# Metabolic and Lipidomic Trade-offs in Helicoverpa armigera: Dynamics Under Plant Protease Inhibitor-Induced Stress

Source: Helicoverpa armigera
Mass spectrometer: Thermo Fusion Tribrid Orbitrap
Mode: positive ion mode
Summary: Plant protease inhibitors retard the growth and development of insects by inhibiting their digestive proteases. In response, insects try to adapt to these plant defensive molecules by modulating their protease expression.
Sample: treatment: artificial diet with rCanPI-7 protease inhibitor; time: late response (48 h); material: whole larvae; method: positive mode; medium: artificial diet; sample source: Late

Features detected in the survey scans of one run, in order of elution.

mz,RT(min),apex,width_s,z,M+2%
984.5578,1.85,7.6e4,9,-,-
600.3778,1.85,7.6e4,13,-,-
832.5456,1.85,7.2e4,9,-,-
567.2499,1.85,6.2e4,31,-,-
390.2640,1.85,6.0e4,13,-,-
437.3740,1.85,5.8e4,11,-,-
665.4603,1.85,5.7e4,20,-,-
560.2291,1.85,5.5e4,18,-,-
339.2640,1.85,5.2e4,20,-,-
1030.5648,1.85,4.8e4,9,-,-
544.2799,1.85,4.3e4,13,-,-
320.2874,1.85,4.2e4,22,-,-
372.3107,1.88,5.4e5,18,1,-
862.5445,1.88,4.3e5,27,-,-
328.3209,1.88,2.2e5,17,1,-
528.3056,1.88,1.8e5,13,1,-
358.3314,1.88,1.5e5,13,-,-
531.2692,1.88,1.4e5,17,-,-
326.2687,1.88,8.7e4,24,-,-
526.3143,1.88,8.1e4,11,-,-
864.5544,1.88,7.6e4,35,-,-
735.5252,1.88,7.3e4,8,-,-
384.3108,1.88,6.1e4,17,-,-
506.2881,1.88,5.2e4,15,-,-
451.2543,1.88,4.9e4,11,-,-
882.5107,1.88,4.6e4,24,-,-
391.2565,1.91,2.6e5,15,1,-
588.2285,1.91,1.3e5,31,-,-
502.2914,1.91,1.0e5,20,-,-
395.2768,1.91,9.4e4,22,-,-
340.2481,1.91,8.7e4,15,-,-
401.2385,1.91,7.6e4,13,-,-
404.2559,1.91,5.9e4,13,-,-
656.2162,1.91,5.0e4,11,-,-
832.5678,1.94,1.7e5,9,1,-
267.1718,1.94,1.4e5,13,-,-
884.5264,1.94,1.1e5,27,1,-
340.2304,1.94,6.7e4,11,-,-
424.3631,1.94,5.6e4,11,-,-
417.2725,1.94,4.1e4,11,-,-
369.2746,1.97,1.1e6,15,1,-
532.2801,1.97,1.1e6,9,1,5
318.3000,1.97,7.9e5,15,1,-
409.2349,1.97,7.3e5,15,1,6
360.2743,1.97,4.1e5,15,1,-
316.2845,1.97,3.4e5,15,1,-
878.5390,1.97,2.9e5,24,-,-
969.5947,1.97,2.6e5,7,1,-
863.5477,1.97,2.5e5,29,-,-
494.3028,1.97,2.4e5,9,-,-
381.2037,1.97,2.3e5,15,1,-
828.5379,1.97,1.9e5,15,1,-
494.3456,1.97,1.9e5,13,-,-
395.2903,1.97,1.5e5,13,1,-
830.5533,1.97,1.5e5,17,1,-
868.5318,1.97,1.3e5,17,1,-
584.2935,1.97,1.3e5,9,-,-
1011.6424,1.97,1.0e5,7,-,-
388.3057,1.97,8.6e4,20,-,-
886.5790,1.97,8.5e4,9,-,-
520.3038,1.97,8.4e4,15,-,-
900.5218,1.97,7.0e4,7,-,-
497.3095,1.97,6.7e4,20,-,-
411.2717,1.97,6.6e4,18,-,-
468.3892,1.97,6.2e4,17,-,-
866.5162,1.97,5.8e4,18,-,-
407.2306,1.97,5.7e4,13,-,-
512.4156,1.97,5.4e4,22,-,-
494.2916,1.97,4.5e4,13,-,-
427.2455,1.97,4.3e4,13,-,-
284.2946,2.00,7.7e5,11,1,-
812.5419,2.00,5.7e5,9,1,15
371.2791,2.00,3.4e5,15,1,-
415.2817,2.00,1.5e5,13,1,-
834.5258,2.00,1.4e5,11,1,-
476.3130,2.00,1.4e5,9,1,-
474.2594,2.00,1.1e5,13,1,-
431.2556,2.00,7.5e4,15,-,-
987.6409,2.00,5.9e4,11,-,-
330.3001,2.00,5.2e4,15,-,-
550.3144,2.00,5.2e4,9,-,-
395.2425,2.00,4.8e4,11,-,-
333.2787,2.00,4.2e4,9,-,-
417.2244,2.00,4.1e4,15,-,-
365.2087,2.03,9.5e5,15,1,7
291.2317,2.03,5.3e5,26,1,-
810.5261,2.03,4.0e5,9,1,-
573.3037,2.03,2.1e5,11,1,-
365.2296,2.03,2.1e5,18,1,-
317.1148,2.03,1.7e5,11,-,-
416.3369,2.03,1.6e5,15,1,-
532.3481,2.03,1.6e5,13,1,-
341.2061,2.03,1.2e5,11,-,-
845.5367,2.03,1.2e5,33,-,-
640.3460,2.03,1.1e5,11,-,-
269.2474,2.03,9.2e4,13,-,-
360.3470,2.03,7.9e4,11,-,-
409.1937,2.03,4.2e4,11,-,-
301.1408,2.06,6.3e5,11,1,-
333.1824,2.06,5.8e5,9,1,7
296.2300,2.06,4.3e5,14,-,-
279.1589,2.06,2.7e5,11,1,-
313.2735,2.06,2.6e5,13,1,43
282.2790,2.06,2.3e5,17,1,-
537.3033,2.06,2.0e5,13,1,-
327.2528,2.06,1.8e5,13,1,-
555.2928,2.06,1.8e5,11,1,-
595.3608,2.06,1.1e5,9,1,-
227.1641,2.06,8.9e4,11,-,-
339.1905,2.06,7.9e4,9,-,-
287.2215,2.06,6.0e4,22,-,-
358.2950,2.06,5.9e4,11,-,-
643.4549,2.06,5.9e4,7,-,-
265.2160,2.06,5.8e4,22,-,-
465.1427,2.06,4.3e4,15,-,-
437.3482,2.06,4.3e4,11,-,-
360.3106,2.06,4.1e4,9,-,-
279.2317,2.09,1.1e6,14,1,-
611.4283,2.09,1.8e5,9,1,-
259.2055,2.09,1.5e5,13,-,-
374.3262,2.09,9.8e4,9,1,-
421.2462,2.09,9.3e4,9,-,-
340.2844,2.09,8.0e4,11,-,-
455.2961,2.09,7.9e4,7,-,-
417.2400,2.09,6.9e4,11,-,-
328.3572,2.09,6.4e4,9,-,-
484.3843,2.09,5.6e4,9,-,-
528.4104,2.09,4.9e4,11,-,-
577.3669,2.09,4.3e4,13,-,-
367.2243,2.12,6.4e5,9,1,-
435.2505,2.12,1.0e5,7,-,-
294.2507,2.12,8.8e4,9,-,-
408.2495,2.12,7.1e4,9,-,-
786.5238,2.12,6.7e4,15,-,-
568.3869,2.12,5.8e4,9,-,-
366.2637,2.12,5.1e4,9,-,-
555.3537,2.12,4.8e4,18,-,-
502.3164,2.15,9.8e5,11,-,-
398.3264,2.15,5.9e5,11,-,-
329.2685,2.15,5.3e5,14,-,-
354.3366,2.15,4.9e5,18,-,-
307.2266,2.15,2.8e5,21,-,-
202.0777,2.18,1.1e6,7,-,-
293.2110,2.18,1.1e6,9,-,-
325.2372,2.18,7.9e5,11,-,-
314.3416,2.18,7.3e5,13,1,-
498.2829,2.18,6.0e5,19,1,-
604.2927,2.18,5.9e5,19,-,-
428.3733,2.18,4.4e5,9,-,-
454.2928,2.18,3.2e5,13,-,-
1013.6584,2.21,8.8e5,9,1,-
1041.1331,2.21,6.6e5,16,-,-
995.6106,2.21,5.2e5,10,-,-
446.1199,2.21,2.3e5,14,-,-
520.2723,2.24,3.8e5,10,-,-
1052.1618,2.24,3.2e5,12,-,-
1050.6602,2.27,1.0e6,14,-,-
483.3273,2.27,6.3e5,21,-,-
581.3102,2.30,8.2e5,10,-,-
524.8915,2.30,4.8e5,17,-,-
517.8298,2.30,4.1e5,21,-,-
1030.1400,2.30,3.5e5,14,-,-
478.3095,2.33,9.4e5,10,1,-
478.3195,2.33,6.6e5,21,-,-
977.5628,2.33,4.4e5,26,-,-
1076.6058,2.33,3.9e5,9,-,-
259.9167,2.33,1.9e5,17,-,-
1001.5854,2.36,9.7e5,14,1,23
520.3837,2.36,8.7e5,23,-,-
1043.6326,2.36,4.2e5,17,1,-
479.3127,2.36,2.4e5,17,-,-
339.2804,2.38,2.8e5,23,-,-
570.3566,2.38,2.5e5,14,-,-
351.3372,2.38,1.5e5,14,-,-
516.2498,2.41,1.9e5,18,-,-
371.2906,2.44,7.2e5,21,-,-
308.2948,2.44,2.1e5,10,-,-
275.2775,2.44,8.9e4,12,-,-
817.6066,2.47,6.6e5,11,1,-
391.2956,2.47,2.7e5,12,-,-
460.2825,2.50,1.1e6,23,1,-
1006.6317,2.50,1.1e6,17,1,-
928.6404,2.50,1.0e6,14,1,19
447.2626,2.50,7.8e5,18,1,-
966.5959,2.50,7.5e5,12,1,-
392.2800,2.50,6.5e5,12,1,-
263.2372,2.50,2.5e5,21,-,-
665.4988,2.50,1.5e5,25,-,-
454.3644,2.50,1.3e5,14,-,-
964.5847,2.53,6.7e5,16,1,-
478.2748,2.53,4.7e5,12,-,-
908.5748,2.53,3.4e5,14,1,-
1028.6136,2.53,2.4e5,25,-,-
325.2374,2.53,2.4e5,16,-,-
1027.6737,2.53,2.2e5,7,1,-
1006.1377,2.53,2.0e5,11,-,-
703.4076,2.53,1.8e5,11,-,-
478.3266,2.53,1.8e5,12,-,-
564.3786,2.53,1.4e5,11,-,-
520.4094,2.56,2.4e5,9,-,-
1020.1095,2.56,2.2e5,30,-,-
545.3307,2.56,1.2e5,23,-,-
384.2941,2.56,8.0e4,9,-,-
546.2801,2.59,1.9e5,32,-,-
802.9924,2.59,1.6e5,16,-,-
1042.1366,2.59,1.1e5,11,-,-
418.3895,2.59,1.0e5,7,-,-
482.3694,2.59,1.0e5,12,-,-
996.6100,2.59,8.3e4,12,-,-
1166.7836,2.59,7.1e4,9,-,-
520.2856,2.62,1.6e5,11,-,-
1031.1017,2.62,1.0e5,12,2,-
291.2320,2.62,8.1e4,19,-,-
355.2845,2.65,6.9e5,21,1,-
914.6110,2.65,2.1e5,14,1,-
1051.6234,2.65,2.0e5,11,2,-
972.6031,2.65,1.9e5,18,1,-
511.3041,2.65,1.5e5,21,-,-
1029.6160,2.65,1.1e5,19,-,-
999.5434,2.65,1.0e5,16,-,-
791.9568,2.65,9.6e4,16,2,-
493.2935,2.65,7.7e4,23,-,-
1010.0771,2.65,6.8e4,9,-,-
986.5694,2.65,4.2e4,16,-,-
546.3558,2.68,6.6e5,23,1,-
330.3484,2.68,4.0e5,12,-,-
330.3464,2.68,2.9e5,12,-,-
438.3429,2.68,8.5e4,12,-,-
840.5731,2.71,4.3e5,19,1,-
1041.5912,2.71,4.2e5,14,1,23
611.3136,2.71,1.4e5,23,-,-
663.4550,2.71,1.2e5,46,-,-
542.2967,2.71,1.1e5,14,-,-
856.5686,2.71,6.5e4,11,-,-
278.2197,2.71,6.0e4,18,-,-
344.2797,2.71,4.3e4,12,-,-
307.2270,2.74,3.9e5,21,1,-
560.2938,2.74,1.9e5,23,-,-
330.3274,2.74,1.7e5,9,-,-
330.3226,2.74,1.4e5,14,-,-
275.2006,2.74,1.3e5,20,-,-
523.2591,2.74,8.2e4,14,-,-
1050.5930,2.74,8.1e4,12,-,-
816.6278,2.74,7.4e4,12,-,-
373.2949,2.74,7.4e4,18,-,-
411.2510,2.77,1.9e5,11,-,-
590.2449,2.77,1.4e5,18,-,-
518.3405,2.77,1.1e5,29,-,-
584.2274,2.77,6.7e4,14,-,-
568.2632,2.77,5.8e4,9,-,-
352.3192,2.77,5.7e4,20,-,-
322.2953,2.77,4.5e4,34,-,-
395.2770,2.79,5.9e5,14,1,-
509.2798,2.79,3.7e5,16,1,-
485.2899,2.79,3.4e5,16,-,-
534.3647,2.79,3.3e5,16,1,-
1058.6531,2.79,2.2e5,12,1,-
397.3062,2.79,2.2e5,18,1,-
530.3219,2.79,1.5e5,20,1,-
678.2976,2.79,1.0e5,18,-,-
647.4506,2.79,7.0e4,25,-,-
499.3269,2.79,7.0e4,14,-,-
658.2320,2.79,6.0e4,11,-,-
394.3166,2.79,4.7e4,12,-,-
532.3555,2.82,1.0e6,18,1,-
838.5580,2.82,9.5e5,14,1,-
539.3199,2.82,5.4e5,11,1,-
610.3098,2.82,4.6e5,23,-,-
522.2568,2.82,4.2e5,21,-,-
506.4208,2.82,2.8e5,14,1,-
531.3354,2.82,2.7e5,16,1,-
555.2932,2.82,1.8e5,11,1,-
860.5398,2.82,1.7e5,11,1,-
453.2700,2.82,1.7e5,21,-,-
379.2482,2.82,1.6e5,16,-,-
507.2722,2.82,1.5e5,12,-,-
632.4559,2.82,9.8e4,14,1,-
525.2536,2.82,9.6e4,16,-,-
316.2848,2.82,9.4e4,14,-,-
319.2245,2.82,8.5e4,13,-,-
664.4581,2.82,7.1e4,25,-,-
523.2454,2.82,6.9e4,9,-,-
351.2510,2.82,6.8e4,9,-,-
590.4274,2.82,6.2e4,14,-,-
261.2214,2.82,4.6e4,27,-,-
279.1592,2.82,4.4e4,11,-,-
429.0889,2.82,4.4e4,36,-,-
279.2320,2.85,5.0e5,25,1,-
297.2426,2.85,3.5e5,21,1,-
353.2664,2.85,3.0e5,11,1,-
284.3314,2.85,2.2e5,18,-,-
341.2065,2.85,9.6e4,11,-,-
401.2300,2.85,9.1e4,13,-,-
326.3784,2.85,7.3e4,11,-,-
568.3378,2.85,7.2e4,20,-,-
417.2041,2.85,6.1e4,9,-,-
520.2974,2.85,5.7e4,13,-,-
281.2477,2.85,4.6e4,34,-,-
517.3386,2.85,4.3e4,11,-,-
546.4011,2.88,8.2e4,14,-,-
504.3072,2.88,6.1e4,14,-,-
702.5371,2.88,5.5e4,27,-,-
973.6273,2.91,7.7e5,13,1,17
496.3624,2.91,6.3e5,16,-,-
328.2849,2.91,6.0e5,13,1,-
300.3263,2.91,3.5e5,14,1,-
995.6093,2.91,3.4e5,13,1,-
496.3134,2.91,3.4e5,16,-,-
534.3548,2.91,2.8e5,13,1,-
825.6706,2.91,2.4e5,11,1,-
926.6226,2.91,2.3e5,9,1,-
836.5404,2.91,2.0e5,13,1,-
982.6317,2.91,1.5e5,14,1,-
1034.6530,2.91,1.5e5,11,1,-
890.6106,2.91,1.5e5,7,1,-
789.9889,2.91,1.4e5,11,2,-
1004.6118,2.91,1.4e5,16,-,-
272.2585,2.91,9.6e4,18,-,-
502.3739,2.91,8.5e4,11,-,-
1105.6444,2.91,8.0e4,11,-,-
285.3347,2.91,7.3e4,22,-,-
299.2582,2.91,7.1e4,14,-,-
318.3004,2.91,5.8e4,32,-,-
1037.6560,2.94,9.8e5,13,1,-
478.3296,2.94,5.2e5,14,1,-
1017.5908,2.94,2.8e5,13,1,-
777.9895,2.94,2.6e5,11,2,-
497.3215,2.94,2.5e5,13,-,-
781.6442,2.94,1.5e5,13,1,-
374.2593,2.94,1.5e5,13,-,-
641.4986,2.94,1.1e5,14,-,-
327.3373,2.94,1.0e5,11,-,-
499.6357,2.94,9.8e4,14,-,-
722.2855,2.94,9.1e4,16,-,-
493.0779,2.94,8.8e4,14,-,-
1081.6436,2.94,8.2e4,9,-,-
511.3280,2.94,7.4e4,18,-,-
1016.6294,2.94,6.6e4,14,2,-
570.4582,2.94,5.9e4,30,-,-
307.3110,2.94,5.1e4,16,-,-
805.6443,2.94,4.6e4,11,-,-
679.4071,2.94,4.5e4,13,-,-
496.3684,2.97,3.5e5,13,1,-
765.9894,2.97,3.0e5,11,2,-
313.2739,2.97,1.8e5,20,1,-
654.2977,2.97,1.6e5,14,-,-
580.2934,2.97,9.2e4,16,1,-
496.3864,2.97,8.1e4,14,-,-
458.3486,2.97,6.2e4,18,-,-
602.2836,2.97,6.0e4,23,-,-
648.2809,2.97,5.7e4,16,-,-
496.4309,2.97,4.7e4,9,-,-
400.3789,3.00,9.3e5,22,1,5
496.3240,3.00,9.1e5,13,1,-
520.3636,3.00,1.9e5,11,-,-
476.2758,3.00,1.1e5,16,1,-
1029.6305,3.00,8.4e4,9,-,-
949.6285,3.00,8.2e4,7,-,-
971.6098,3.00,5.9e4,7,-,-
540.3772,3.00,5.5e4,11,-,-
518.8251,3.00,5.4e4,11,-,-
800.4848,3.00,5.3e4,11,-,-
303.2169,3.00,5.0e4,14,-,-
767.9568,3.00,4.9e4,9,-,-
515.3147,3.00,4.7e4,11,-,-
586.3100,3.03,8.0e5,16,1,-
851.6864,3.03,2.7e5,9,1,-
496.3071,3.03,2.1e5,14,-,-
536.3034,3.03,9.0e4,16,-,-
576.2811,3.03,7.0e4,16,-,-
875.6871,3.03,6.5e4,11,-,-
518.3457,3.03,6.4e4,11,-,-
1005.6163,3.03,6.3e4,16,-,-
716.2684,3.03,6.0e4,13,-,-
437.2669,3.03,5.9e4,13,-,-
501.2861,3.03,5.6e4,14,-,-
370.2956,3.03,5.1e4,11,-,-
790.2726,3.03,5.1e4,14,-,-
363.1936,3.03,4.9e4,7,-,-
689.5256,3.03,4.5e4,13,-,-
356.3658,3.06,1.2e5,13,-,-
342.2642,3.06,9.3e4,13,-,-
287.2219,3.06,7.0e4,30,-,-
948.6044,3.06,6.2e4,18,-,-
1002.6065,3.06,5.5e4,11,1,-
402.3582,3.06,5.2e4,9,-,-
390.3583,3.06,5.0e4,9,-,-
419.2563,3.06,4.8e4,9,-,-
414.3221,3.06,4.7e4,14,-,-
868.5325,3.09,1.9e5,22,1,15
523.2679,3.09,1.8e5,11,1,-
852.5379,3.09,1.7e5,14,1,-
902.6225,3.09,1.5e5,11,-,-
924.6042,3.09,1.5e5,9,1,-
347.2196,3.09,1.1e5,18,-,-
539.2412,3.09,9.9e4,13,-,-
372.3477,3.09,9.9e4,13,-,-
884.5276,3.09,9.3e4,13,-,-
404.2834,3.09,7.1e4,11,-,-
399.3586,3.09,6.9e4,11,-,-
